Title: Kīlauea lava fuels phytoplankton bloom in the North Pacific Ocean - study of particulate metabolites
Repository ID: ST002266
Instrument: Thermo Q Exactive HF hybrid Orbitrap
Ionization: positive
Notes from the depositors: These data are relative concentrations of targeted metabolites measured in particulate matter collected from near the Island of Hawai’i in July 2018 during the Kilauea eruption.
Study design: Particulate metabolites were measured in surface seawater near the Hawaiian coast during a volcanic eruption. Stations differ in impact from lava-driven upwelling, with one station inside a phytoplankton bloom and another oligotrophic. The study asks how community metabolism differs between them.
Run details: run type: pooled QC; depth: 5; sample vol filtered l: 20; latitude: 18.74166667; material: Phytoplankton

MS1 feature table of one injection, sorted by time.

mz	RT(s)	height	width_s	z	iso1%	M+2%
282.279	716	2.7e5	3	1	20	-
97.515	717	3.5e4	5	-	-	-
102.041	718	7.2e4	6	-	-	-
340.815	718	5.0e4	121	-	-	-
111.538	718	3.8e4	7	-	-	-
103.956	718	2.4e5	12	-	-	-
94.546	718	1.0e5	2	-	-	-
582.494	720	4.0e4	4	-	-	-
565.467	720	3.2e4	5	-	-	-
94.546	720	1.2e5	8	-	-	-
124.041	720	4.6e4	10	-	-	-
111.522	720	4.5e4	9	-	-	-
111.021	720	4.0e5	7	-	-	-
95.050	721	7.2e4	4	-	-	-
102.092	721	8.4e4	2	-	-	-
144.994	721	5.4e4	6	-	-	-
122.556	721	4.9e4	18	-	-	-
144.971	721	4.5e4	5	-	-	-
122.538	722	4.1e4	6	-	-	-
95.050	723	7.8e4	5	-	-	-
199.988	724	3.7e5	4	-	-	-
209.077	724	5.7e4	7	-	-	-
111.538	724	3.1e4	3	-	-	-
102.041	725	6.3e4	11	-	-	-
111.021	725	3.8e5	4	-	-	-
188.563	725	1.2e5	34	-	-	-
324.843	725	9.6e4	353	-	-	-
95.050	727	7.7e4	1	-	-	-
260.675	727	2.4e5	3	2	38	-
443.268	727	7.1e4	3	1	34	-
222.628	727	5.0e4	10	-	-	-
359.316	727	2.4e5	3	1	26	-
240.161	727	1.5e5	3	2	34	-
341.305	727	1.2e5	3	1	22	-
486.243	727	4.6e4	3	-	-	-
381.298	727	3.3e4	2	-	-	-
103.956	728	2.3e5	8	-	-	-
376.342	728	4.1e4	3	-	-	-
248.148	728	3.5e4	2	-	-	-
491.198	728	3.2e4	3	-	-	-
214.986	728	5.5e4	92	-	-	-
102.092	729	1.0e5	11	-	-	-
95.050	729	7.6e4	4	-	-	-
111.021	729	4.0e5	4	-	-	-
199.988	730	3.6e5	4	-	-	-
111.538	730	3.7e4	7	-	-	-
131.035	731	4.4e4	10	-	-	-
209.077	731	6.1e4	10	-	-	-
99.014	731	3.4e4	8	-	-	-
390.313	732	3.2e4	3	-	-	-
124.042	732	4.7e4	5	-	-	-
428.337	733	6.9e4	3	1	34	-
131.035	733	3.8e4	3	-	-	-
144.971	734	4.4e4	13	-	-	-
95.050	734	8.6e4	3	-	-	-
111.538	735	3.7e4	3	-	-	-
199.988	735	3.8e5	2	-	-	-
103.956	735	2.2e5	5	-	-	-
407.214	735	3.5e4	3	-	-	-
94.546	736	1.1e5	13	-	-	-
111.522	737	3.6e4	5	-	-	-
124.041	737	4.5e4	4	-	-	-
131.035	737	3.7e4	4	-	-	-
199.988	739	3.8e5	3	1	5	-
222.628	739	4.8e4	2	-	-	-
102.092	740	9.6e4	7	-	-	-
95.050	740	6.8e4	7	-	-	-
169.009	740	4.7e4	28	-	-	-
102.027	741	5.4e4	6	-	-	-
111.538	741	4.2e4	3	-	-	-
103.956	741	2.4e5	3	-	-	-
124.041	742	4.2e4	15	-	-	-
94.546	742	1.0e5	3	-	-	-
284.295	743	2.7e5	3	1	19	-
102.092	743	8.2e4	3	-	-	-
131.035	743	3.5e4	8	-	-	-
111.522	743	4.8e4	5	-	-	-
199.988	744	3.5e5	5	1	7	-
209.077	744	6.4e4	21	-	-	-
111.538	744	3.7e4	4	-	-	-
111.021	745	4.0e5	3	-	-	-
94.546	745	1.0e5	5	-	-	-
132.035	745	5.3e4	60	-	-	-
103.956	745	2.6e5	9	-	-	-
222.628	745	4.9e4	4	-	-	-
122.538	746	4.1e4	5	-	-	-
102.092	746	9.0e4	3	-	-	-
222.629	747	4.4e4	3	-	-	-
144.995	748	5.1e4	7	-	-	-
122.556	748	4.4e4	8	-	-	-
94.546	748	1.1e5	3	-	-	-
95.050	748	6.9e4	3	-	-	-
344.810	748	3.4e4	39	-	-	-
199.988	749	3.3e5	2	-	-	-
111.538	750	4.8e4	6	-	-	-
95.050	750	6.4e4	6	-	-	-
94.546	751	1.0e5	6	-	-	-
102.041	751	6.2e4	29	-	-	-
122.556	751	4.7e4	8	-	-	-
94.547	752	6.9e4	3	-	-	-
144.971	752	4.7e4	3	-	-	-
122.538	752	4.1e4	3	-	-	-
111.538	752	4.3e4	2	-	-	-
131.035	752	4.3e4	8	-	-	-
222.629	752	4.2e4	1	-	-	-
111.021	753	4.4e5	8	-	-	-
199.988	753	3.7e5	4	-	-	-
215.980	753	2.6e5	313	-	-	-
310.310	753	5.0e4	3	-	-	-
102.043	753	3.5e4	11	-	-	-
144.996	753	3.2e4	9	-	-	-
102.092	753	9.5e4	3	-	-	-
103.956	754	2.3e5	2	-	-	-
124.041	754	4.7e4	11	-	-	-
103.956	755	2.2e5	4	-	-	-
102.092	755	9.5e4	2	-	-	-
109.524	756	4.6e4	9	-	-	-
111.522	756	4.1e4	19	-	-	-
228.196	756	3.8e4	4	-	-	-
199.988	756	3.3e5	3	-	-	-
130.533	757	3.6e5	400	-	-	-
111.538	757	3.4e4	2	-	-	-
111.021	758	4.7e5	8	-	-	-
188.563	758	9.0e4	5	-	-	-
222.627	758	4.9e4	11	-	-	-
214.983	758	3.3e4	83	-	-	-
132.531	759	1.5e5	496	-	-	-
102.092	759	8.4e4	2	-	-	-
197.020	759	5.0e4	9	-	-	-
199.988	759	2.9e5	2	-	-	-
188.563	759	9.3e4	2	-	-	-
95.050	759	6.9e4	4	-	-	-
91.030	760	1.3e5	176	-	-	-
94.546	760	1.0e5	9	-	-	-
131.035	760	3.5e4	2	-	-	-
209.077	760	7.2e4	5	-	-	-
144.968	761	4.5e4	16	-	-	-
102.043	761	3.3e4	10	-	-	-
102.092	761	1.0e5	7	-	-	-
95.050	761	7.3e4	3	-	-	-
323.185	762	4.0e4	3	-	-	-
111.538	762	3.8e4	5	-	-	-
131.035	762	3.4e4	2	-	-	-
674.463	762	5.3e5	3	1	38	9
297.279	762	1.1e5	3	1	24	-
545.311	762	1.0e5	3	1	36	-
657.436	762	8.8e4	3	1	43	-
348.195	762	6.4e4	1	-	-	-
601.374	762	5.1e4	2	1	41	-
360.311	762	4.9e4	2	-	-	-
489.248	762	3.6e4	3	-	-	-
702.494	762	3.2e4	2	-	-	-
199.988	762	3.4e5	4	1	6	-
188.563	762	9.8e4	3	-	-	-
679.418	762	3.5e4	3	-	-	-
107.049	762	3.5e4	17	-	-	-
111.021	763	4.2e5	3	-	-	-
199.014	763	1.5e5	453	-	-	-
228.196	763	9.2e4	3	-	-	-
244.191	763	4.7e4	3	-	-	-
384.347	764	2.9e5	3	1	35	-
226.180	764	4.0e4	3	-	-	-
338.342	764	2.8e5	3	1	23	-
156.991	764	1.2e5	52	-	-	-
131.035	764	4.2e4	6	-	-	-
95.050	764	7.2e4	4	-	-	-
218.157	764	3.4e4	35	-	-	-
103.956	765	2.3e5	4	-	-	-
197.020	765	4.2e4	6	-	-	-
94.546	765	1.1e5	7	-	-	-
216.096	765	6.3e4	38	-	-	-
102.027	766	5.9e4	7	-	-	-
144.995	766	4.7e4	5	-	-	-
199.988	767	3.0e5	4	-	-	-
124.041	767	4.7e4	7	-	-	-
122.557	767	3.9e4	5	-	-	-
188.563	767	9.5e4	9	-	-	-
144.971	768	5.7e4	6	-	-	-
214.986	768	4.8e4	9	-	-	-
111.522	768	4.0e4	5	-	-	-
111.541	769	2.1e5	107	-	-	-
102.092	769	9.0e4	4	-	-	-
122.539	769	4.7e4	8	-	-	-
95.050	769	7.0e4	6	-	-	-
111.522	770	3.8e4	2	-	-	-
122.558	770	3.4e4	4	-	-	-
199.988	771	2.9e5	1	-	-	-
144.996	771	3.2e4	5	-	-	-
94.546	771	1.2e5	6	-	-	-
103.956	771	2.3e5	5	-	-	-
474.313	772	1.0e5	3	1	36	-
111.538	772	4.4e4	3	-	-	-
111.021	772	4.0e5	7	-	-	-
199.988	772	2.9e5	2	1	7	-
209.077	773	6.0e4	8	-	-	-
102.092	773	8.7e4	6	-	-	-
103.956	774	2.4e5	3	-	-	-
124.042	774	3.8e4	5	-	-	-
111.021	774	3.7e5	4	-	-	-
111.538	775	3.1e4	2	-	-	-
